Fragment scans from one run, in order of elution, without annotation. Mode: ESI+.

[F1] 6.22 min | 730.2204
125.0013 = 25; 184.0737 = 999; 185.0775 = 109; 308.2948 = 354; 310.3104 = 64; 532.5044 = 62; 550.5159 = 55; 711.5740 = 33; 712.5748 = 238

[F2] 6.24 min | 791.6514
352.2856 = 23; 353.2885 = 22; 604.6223 = 24; 605.5486 = 314; 606.5516 = 999; 608.1682 = 26; 650.5208 = 40; 733.5552 = 40

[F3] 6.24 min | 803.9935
102.0568 = 23; 184.0756 = 621; 185.0745 = 21; 313.2697 = 95; 341.3018 = 28; 353.2956 = 29; 520.3052 = 52; 520.3284 = 35; 569.5247 = 55; 575.4937 = 92
587.5363 = 46; 605.5517 = 606; 605.5954 = 38; 606.5526 = 999; 618.5490 = 171; 621.4583 = 57; 621.4817 = 57; 621.4953 = 181; 623.6221 = 152; 745.4818 = 334
758.5774 = 330; 782.5392 = 64; 782.5704 = 269; 783.5571 = 150; 783.5878 = 85; 786.5399 = 64; 786.5623 = 86; 786.6052 = 86

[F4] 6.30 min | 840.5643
184.0731 = 52; 655.5646 = 354; 699.5331 = 999; 782.5679 = 465; 840.5561 = 906

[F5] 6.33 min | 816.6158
184.0735 = 64; 631.5657 = 999; 675.5311 = 29; 758.5695 = 440

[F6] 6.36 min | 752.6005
184.0711 = 58; 252.2670 = 24; 262.2554 = 165; 264.2677 = 244; 282.2804 = 30; 390.2695 = 20; 542.5187 = 31; 554.5354 = 154; 556.5398 = 33; 572.5379 = 395
579.5344 = 88; 590.5502 = 61; 611.5049 = 144; 611.5375 = 69; 637.5566 = 48; 693.4771 = 50; 734.5862 = 999; 735.5353 = 40

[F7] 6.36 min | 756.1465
184.0733 = 639; 185.0762 = 35; 262.2538 = 116; 280.2634 = 23; 500.3347 = 31; 502.3288 = 54; 546.5301 = 81; 558.5274 = 274; 560.5286 = 33; 572.4830 = 50
573.4683 = 25; 575.4986 = 66; 576.5391 = 348; 594.5439 = 51; 615.4896 = 34; 615.5176 = 43; 694.5358 = 36; 695.4745 = 68; 697.4785 = 64; 731.6013 = 37
732.5452 = 121; 732.5847 = 28; 733.5828 = 61; 734.5504 = 84; 736.6049 = 56; 738.5861 = 999; 753.5824 = 62; 754.5512 = 76

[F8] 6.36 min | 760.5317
86.0983 = 20; 125.0003 = 57; 184.0734 = 999; 185.0764 = 466; 186.0781 = 220; 376.2624 = 24; 385.2736 = 54; 758.1462 = 95

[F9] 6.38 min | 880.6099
184.0755 = 77; 282.2771 = 61; 286.0718 = 40; 478.3419 = 33; 577.5195 = 937; 602.5859 = 130; 603.5338 = 92; 607.5511 = 38; 620.5975 = 722; 638.6080 = 999
681.5843 = 212; 695.5022 = 214; 695.5508 = 34; 695.5936 = 34; 761.4479 = 68; 782.6461 = 309; 782.6675 = 48; 782.6789 = 124; 793.5524 = 60; 796.5444 = 217
800.6591 = 690; 820.4583 = 49; 820.4973 = 66; 821.5165 = 41; 822.5985 = 51; 844.5735 = 47; 862.5499 = 30; 862.5940 = 190

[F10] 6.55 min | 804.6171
184.0726 = 190; 605.5513 = 206; 619.5673 = 749; 663.5361 = 49; 689.6463 = 22; 746.5707 = 999

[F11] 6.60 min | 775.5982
184.0741 = 39; 292.3009 = 34; 293.3034 = 28; 338.3057 = 28; 339.2904 = 225; 340.2940 = 172; 385.2748 = 842; 386.2786 = 999; 390.2781 = 518; 391.2809 = 419
436.2687 = 30; 437.2737 = 33; 508.2838 = 48; 509.2868 = 75; 590.5597 = 24; 633.5267 = 34; 634.5271 = 537; 757.5346 = 91; 773.0679 = 23

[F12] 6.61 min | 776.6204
184.0738 = 164; 292.3023 = 32; 293.3056 = 38; 339.2909 = 105; 340.2952 = 84; 341.2951 = 50; 385.2746 = 531; 386.2777 = 999; 387.2818 = 763; 389.3049 = 39
390.2772 = 413; 391.2810 = 499; 392.2843 = 266; 480.3086 = 27; 508.2863 = 26; 509.2856 = 59; 510.2881 = 71; 591.5711 = 593; 633.5233 = 43; 634.5266 = 72
635.5341 = 897; 718.5732 = 223; 758.5404 = 94; 774.0667 = 31

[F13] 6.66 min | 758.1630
124.9995 = 21; 184.0733 = 999; 185.0767 = 63; 734.5676 = 43; 756.5460 = 36

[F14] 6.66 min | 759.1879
124.9998 = 38; 184.0734 = 999; 185.0776 = 143; 605.5607 = 23; 734.5554 = 38; 734.5820 = 27; 735.5721 = 55; 741.6121 = 23; 756.5524 = 106; 757.5561 = 93

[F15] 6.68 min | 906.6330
185.0685 = 54; 262.2489 = 67; 603.5342 = 50; 607.5502 = 22; 616.6362 = 45; 628.5991 = 174; 630.6201 = 34; 644.6210 = 46; 646.5983 = 46; 646.6230 = 151
646.6454 = 87; 664.6028 = 35; 761.5678 = 25; 761.5924 = 148; 808.6774 = 999; 826.6710 = 180; 826.6991 = 49; 846.5205 = 80; 888.6306 = 109; 906.6229 = 192

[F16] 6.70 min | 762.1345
86.0980 = 23; 125.0003 = 55; 184.0733 = 999; 185.0763 = 216; 759.1544 = 32

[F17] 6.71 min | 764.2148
124.9999 = 33; 184.0736 = 999; 185.0766 = 434; 186.0780 = 401; 187.0808 = 78; 760.5796 = 40; 762.1454 = 40

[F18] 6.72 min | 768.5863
184.0732 = 270; 627.5344 = 484; 760.5848 = 999; 768.5818 = 902

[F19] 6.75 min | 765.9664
124.9994 = 75; 184.0732 = 843; 185.0765 = 261; 186.0768 = 555; 187.0772 = 218; 188.0800 = 90; 478.3352 = 44; 504.3470 = 101; 577.5117 = 138; 625.5306 = 202
753.5660 = 41; 760.5780 = 999

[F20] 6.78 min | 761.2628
86.0982 = 33; 125.0006 = 79; 184.0735 = 999; 185.0758 = 255; 496.3406 = 23; 759.1606 = 95

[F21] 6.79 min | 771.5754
184.0735 = 635; 185.0768 = 76; 245.2254 = 24; 246.2309 = 23; 262.2531 = 101; 263.2565 = 73; 328.3244 = 23; 561.5385 = 35; 572.5418 = 32; 573.5458 = 251
574.5522 = 32; 575.5594 = 31; 577.5167 = 23; 590.5506 = 86; 591.5544 = 422; 599.5020 = 72; 609.5620 = 41; 628.5443 = 61; 629.5426 = 41; 630.5441 = 302
656.5679 = 29; 723.4908 = 93; 736.6108 = 55; 753.6046 = 999; 754.6149 = 40; 760.5806 = 812; 761.5886 = 107; 762.5964 = 26

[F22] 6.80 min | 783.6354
124.9994 = 9; 146.9823 = 20; 184.0735 = 452; 578.5223 = 41; 599.4998 = 24; 600.5038 = 128; 723.4918 = 16; 724.4956 = 190; 765.6301 = 18; 781.1238 = 11
783.6312 = 999

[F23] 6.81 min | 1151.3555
184.0757 = 105; 478.3236 = 44; 577.5209 = 48; 599.5175 = 21; 723.4532 = 23; 723.4922 = 87; 760.5822 = 874; 761.5686 = 89; 761.6088 = 151; 762.5649 = 24
782.5626 = 999; 783.5689 = 111; 1151.3480 = 758

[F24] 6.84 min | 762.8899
125.0005 = 52; 184.0738 = 999; 185.0769 = 408; 186.0782 = 175; 378.2786 = 21; 385.2747 = 47; 760.1609 = 64

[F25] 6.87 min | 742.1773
184.0723 = 129; 250.2555 = 29; 251.2593 = 27; 259.2325 = 25; 264.2705 = 209; 269.2289 = 67; 278.2860 = 77; 282.2757 = 39; 287.2347 = 39; 308.3029 = 23
341.3048 = 62; 361.2747 = 32; 421.2669 = 47; 476.3186 = 21; 532.5337 = 58; 544.5353 = 86; 544.5557 = 56; 562.5562 = 486; 577.5212 = 211; 580.5680 = 112
586.5233 = 37; 587.5300 = 25; 601.5166 = 621; 603.5471 = 28; 627.5320 = 632; 724.6071 = 999; 725.5102 = 190

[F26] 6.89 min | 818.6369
184.0731 = 57; 633.5812 = 999; 677.5501 = 408; 760.5844 = 372

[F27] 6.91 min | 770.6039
184.0741 = 159; 341.3056 = 39; 342.3101 = 59; 343.3143 = 31; 590.5518 = 25; 627.5352 = 80; 628.5416 = 143; 629.5421 = 999; 752.6019 = 51

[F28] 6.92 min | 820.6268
184.0735 = 293; 633.5823 = 121; 634.5851 = 175; 635.5875 = 999; 651.5337 = 71; 677.5456 = 42; 678.5496 = 64; 679.5591 = 991; 761.5906 = 70; 762.5863 = 562

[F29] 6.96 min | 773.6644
184.0732 = 45; 264.2697 = 130; 265.2727 = 87; 282.2794 = 26; 563.5586 = 57; 574.5554 = 60; 575.5583 = 306; 577.5726 = 36; 592.5644 = 156; 593.5686 = 855
604.5408 = 41; 610.5746 = 154; 611.5794 = 808; 632.5544 = 32; 755.6212 = 999

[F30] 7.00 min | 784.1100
184.0738 = 426; 185.0786 = 22; 262.2540 = 98; 574.5553 = 48; 586.5552 = 253; 588.5720 = 47; 600.5056 = 32; 604.5666 = 317; 622.5747 = 27; 627.5364 = 41
628.5360 = 20; 724.4876 = 49; 725.4952 = 24; 760.5864 = 33; 766.6178 = 999; 782.0666 = 24; 782.5704 = 39

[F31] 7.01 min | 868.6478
184.0741 = 78; 397.3684 = 64; 683.5972 = 999; 810.6011 = 736

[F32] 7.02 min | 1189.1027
289.1516 = 84; 588.3132 = 39; 614.3292 = 49; 713.3965 = 34; 803.4033 = 34; 887.5768 = 39; 937.1085 = 82; 937.6108 = 36; 993.6484 = 65; 994.1521 = 41
1014.5574 = 39; 1050.1903 = 77; 1050.6932 = 42; 1087.3390 = 60; 1087.6719 = 78; 1120.3594 = 256; 1120.6957 = 362; 1123.7290 = 63; 1124.2271 = 41; 1139.3683 = 42
1139.7002 = 62; 1173.2638 = 98; 1173.7626 = 68; 1177.7115 = 74; 1178.0431 = 90; 1183.3854 = 676; 1183.7190 = 999; 1184.0542 = 68

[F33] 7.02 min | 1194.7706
289.1519 = 68; 588.3146 = 27; 614.3284 = 39; 803.4033 = 26; 902.4736 = 30; 937.1110 = 50; 993.6528 = 44; 994.1532 = 25; 1014.5638 = 25; 1050.1937 = 54
1050.6973 = 28; 1087.3394 = 47; 1087.6719 = 77; 1120.3606 = 249; 1120.6947 = 349; 1123.7268 = 46; 1124.2302 = 29; 1139.3687 = 36; 1139.7003 = 55; 1173.2593 = 70
1173.7656 = 48; 1177.7108 = 72; 1178.0419 = 75; 1183.3843 = 665; 1183.7201 = 999; 1184.0548 = 47; 1189.0654 = 70; 1189.3959 = 134

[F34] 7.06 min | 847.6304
184.0732 = 213; 660.5986 = 140; 661.5945 = 51; 661.6157 = 33; 662.6104 = 526; 706.5790 = 33; 760.5857 = 999; 774.6130 = 26; 788.6039 = 30; 789.6135 = 115
847.6203 = 712

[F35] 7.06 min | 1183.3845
289.1508 = 86; 614.3361 = 39; 713.4048 = 46; 716.3779 = 43; 902.4633 = 40; 937.1003 = 41; 937.1302 = 37; 937.6181 = 48; 993.6505 = 66; 996.5209 = 39
1049.6373 = 32; 1050.1816 = 54; 1050.2133 = 33; 1087.3418 = 64; 1087.3811 = 32; 1087.6716 = 91; 1120.3591 = 270; 1120.4225 = 39; 1120.6952 = 447; 1123.7467 = 39
1124.2378 = 52; 1139.6921 = 40; 1139.7327 = 33; 1173.2532 = 94; 1173.7650 = 41; 1177.7035 = 90; 1178.0452 = 134; 1183.3826 = 999

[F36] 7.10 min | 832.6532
184.0740 = 153; 647.5995 = 40; 774.6005 = 999; 814.6520 = 30; 832.6581 = 516

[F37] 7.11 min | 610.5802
252.2696 = 65; 264.2688 = 358; 282.2804 = 49; 312.2616 = 23; 328.3249 = 24; 339.2816 = 30; 562.5576 = 87; 574.5541 = 309; 575.4930 = 84; 592.5658 = 999
610.5809 = 352

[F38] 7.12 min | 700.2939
309.2417 = 84; 311.2615 = 999; 313.2844 = 338; 339.2996 = 176; 388.2691 = 377; 390.2554 = 142; 390.2747 = 566; 561.5251 = 226; 682.5140 = 374

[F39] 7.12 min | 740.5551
177.1595 = 6; 293.2985 = 6; 304.3080 = 6; 317.2841 = 6; 321.2132 = 11; 322.3044 = 6; 325.2671 = 10; 337.2766 = 39; 339.2909 = 123; 351.2941 = 21
353.3043 = 62; 363.2911 = 24; 378.2711 = 12; 388.2648 = 47; 390.2758 = 7; 402.2783 = 71; 404.2801 = 17; 415.1897 = 5; 458.2579 = 6; 476.3007 = 6
476.3347 = 6; 560.5681 = 8; 578.5677 = 6; 599.5010 = 8; 599.5413 = 87; 697.4517 = 32; 738.1791 = 10; 740.5505 = 999

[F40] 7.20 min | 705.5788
311.2568 = 28; 312.2639 = 31; 313.2694 = 55; 314.2746 = 57; 315.2810 = 37; 339.2904 = 108; 340.2922 = 252; 341.2965 = 221; 342.2993 = 105; 364.2625 = 59
365.2646 = 87; 366.2669 = 116; 367.2665 = 41; 390.2815 = 21; 391.2844 = 24; 392.2884 = 34; 393.2889 = 28; 394.2993 = 23; 464.3041 = 21; 562.5321 = 48
563.5375 = 99; 564.5410 = 999; 687.5418 = 39

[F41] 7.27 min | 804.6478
184.0738 = 198; 388.2613 = 131; 389.3062 = 26; 390.2773 = 122; 415.3216 = 341; 417.3373 = 295; 538.3328 = 23; 607.5635 = 22; 663.5697 = 277; 746.6063 = 999
786.5699 = 23

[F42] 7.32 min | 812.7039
125.0006 = 56; 184.0738 = 999; 185.0766 = 292; 794.6600 = 141; 810.0759 = 66

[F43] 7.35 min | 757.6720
264.2694 = 188; 265.2728 = 141; 558.5610 = 21; 559.5634 = 118; 561.5789 = 21; 576.5714 = 74; 577.5756 = 395; 595.5844 = 56; 739.6280 = 999

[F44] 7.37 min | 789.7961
86.0987 = 41; 125.0006 = 110; 166.0636 = 22; 184.0735 = 999; 184.8575 = 26; 184.9624 = 49; 185.0759 = 391; 524.3699 = 31; 525.3731 = 43; 606.5532 = 24
787.0999 = 170

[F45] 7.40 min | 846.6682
184.0730 = 44; 661.6113 = 999; 788.6141 = 346

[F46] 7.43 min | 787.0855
184.0742 = 999; 185.0765 = 98; 250.2504 = 20; 264.2689 = 82; 576.5811 = 39; 588.5708 = 199; 589.5771 = 25; 606.5829 = 291; 624.6025 = 28; 768.6371 = 482
769.6465 = 95

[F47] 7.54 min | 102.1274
58.0689 = 28; 59.9006 = 16; 60.0480 = 430; 60.0846 = 309; 74.1004 = 19; 84.0845 = 10; 102.1301 = 999

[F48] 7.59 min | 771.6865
184.0732 = 79; 264.2688 = 136; 265.2716 = 87; 573.5821 = 98; 590.5848 = 61; 591.5892 = 371; 609.6006 = 42; 753.6429 = 999

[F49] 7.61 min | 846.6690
184.0735 = 120; 649.6287 = 23; 661.6121 = 665; 667.6386 = 73; 788.6158 = 999; 829.6909 = 77

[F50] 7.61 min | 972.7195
184.0724 = 31; 252.2652 = 60; 264.2536 = 25; 264.2683 = 195; 600.6088 = 33; 612.5963 = 242; 612.6323 = 45; 630.6156 = 640; 630.6480 = 84; 648.6306 = 162
648.6599 = 58; 661.6239 = 195; 787.5564 = 26; 788.6140 = 175; 789.6293 = 64; 792.6377 = 77; 792.6653 = 154; 810.6771 = 26; 810.7007 = 52; 841.6600 = 106
871.7188 = 54; 912.5942 = 160; 914.6312 = 28; 954.6458 = 28; 954.6833 = 61; 954.7212 = 819; 954.7687 = 61; 972.7303 = 999

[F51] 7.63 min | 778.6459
116.1441 = 7; 184.0721 = 42; 185.0766 = 6; 250.2497 = 8; 262.2523 = 38; 264.2682 = 48; 282.2716 = 7; 294.3111 = 11; 356.2986 = 9; 387.2896 = 173
389.3094 = 28; 390.2752 = 22; 392.2918 = 66; 506.3519 = 12; 510.2889 = 7; 510.3019 = 19; 586.5737 = 9; 598.5851 = 52; 600.6179 = 18; 605.5527 = 23
616.6047 = 16; 637.5546 = 88; 720.6007 = 7; 735.4998 = 8; 760.5573 = 17; 776.0948 = 7; 776.1499 = 14; 778.6441 = 999

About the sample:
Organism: Mus musculus
Run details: material: sciatic nerve; health: control; genotype: db/m; enos background: +/+
Title: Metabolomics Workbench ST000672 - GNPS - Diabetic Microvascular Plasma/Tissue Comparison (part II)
